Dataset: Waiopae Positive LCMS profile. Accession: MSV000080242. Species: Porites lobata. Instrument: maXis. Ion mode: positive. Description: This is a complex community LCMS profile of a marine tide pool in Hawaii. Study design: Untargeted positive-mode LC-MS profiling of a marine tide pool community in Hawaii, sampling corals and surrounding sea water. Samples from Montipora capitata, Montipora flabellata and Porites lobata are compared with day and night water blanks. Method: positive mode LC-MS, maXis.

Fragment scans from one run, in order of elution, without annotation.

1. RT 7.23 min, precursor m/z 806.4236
- MAIN PEAKS [above 25% of base peak]: 806.4344, 804.5821, 706.9091, 584.2859, 540.4102, 537.3915, 526.0986, 522.4200, 440.2563, 425.2108, 361.2416, 202.9832, 190.1255, 184.0757

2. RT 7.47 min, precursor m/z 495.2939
- MAIN PEAKS [above 25% of base peak]: 493.3334, 493.2772, 475.8340, 391.2456, 308.1486, 299.2401, 268.2144, 259.1356, 249.1072, 236.1528, 204.0924, 185.0818, 167.0668, 151.1508

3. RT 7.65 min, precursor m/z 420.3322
- MAIN PEAKS [above 25% of base peak]: 171.1376
- OTHER PEAKS [below 25%]: 404.3120, 403.2961, 398.2339, 393.3249, 366.8374, 306.1171, 197.0862, 174.8953, 172.1347, 171.0668, 155.0627, 153.0537, 129.0518

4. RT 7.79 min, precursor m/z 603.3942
- MAIN PEAKS [above 25% of base peak]: 603.3988, 543.3765, 325.2181
- OTHER PEAKS [below 25%]: 544.3734, 516.4376, 491.2589, 409.2681, 392.1934, 382.2709, 371.2333, 335.2023, 333.1414, 306.2071, 301.1966

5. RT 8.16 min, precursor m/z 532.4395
- MAIN PEAKS [above 25% of base peak]: 419.2429, 399.2901, 341.1922, 331.2320, 329.2131, 235.1486, 168.0788, 143.0153
- OTHER PEAKS [below 25%]: 515.4135, 332.2424, 330.2556, 330.2190, 226.0784, 105.0029

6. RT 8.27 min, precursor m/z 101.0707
- MAIN PEAKS [above 25% of base peak]: 101.0713
- OTHER PEAKS [below 25%]: 100.0721

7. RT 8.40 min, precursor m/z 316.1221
- MAIN PEAKS [above 25% of base peak]: 316.1214
- OTHER PEAKS [below 25%]: 301.1247, 300.1938, 299.2575, 298.0960, 260.0617, 244.1736, 232.0570, 209.1226, 196.0771, 193.0899, 141.0194, 126.0094, 107.0498

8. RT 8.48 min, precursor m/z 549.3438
- MAIN PEAKS [above 25% of base peak]: 549.3419, 547.3806, 546.3754, 543.3913, 489.3280, 434.2473, 316.1723, 248.1354, 167.0956, 147.0429
- OTHER PEAKS [below 25%]: 536.9999, 295.1939, 266.1344, 216.1038

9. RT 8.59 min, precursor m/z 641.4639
- MAIN PEAKS [above 25% of base peak]: 584.3862, 478.3277, 477.3152, 340.1824, 298.1682, 280.1534, 216.1358, 101.0715
- OTHER PEAKS [below 25%]: 571.0290, 529.3230, 479.3252, 325.1371, 234.1452, 189.1342

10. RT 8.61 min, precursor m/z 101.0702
- MAIN PEAKS [above 25% of base peak]: 101.0710
- OTHER PEAKS [below 25%]: 93.7082, 76.8676

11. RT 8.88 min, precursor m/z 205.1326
- MAIN PEAKS [above 25% of base peak]: 205.1313, 169.1194, 113.0976
- OTHER PEAKS [below 25%]: 196.1244, 190.0982, 181.1081, 166.0947, 165.1151, 164.9079, 155.1122, 147.0839, 85.9826, 82.9165

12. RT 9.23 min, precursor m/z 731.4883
- MAIN PEAKS [above 25% of base peak]: 688.4410, 687.4395, 686.4328
- OTHER PEAKS [below 25%]: 731.4790, 691.9143, 690.9192, 689.4435, 687.3489, 664.4780, 501.4212, 495.2639, 410.2792, 294.2874, 277.2940
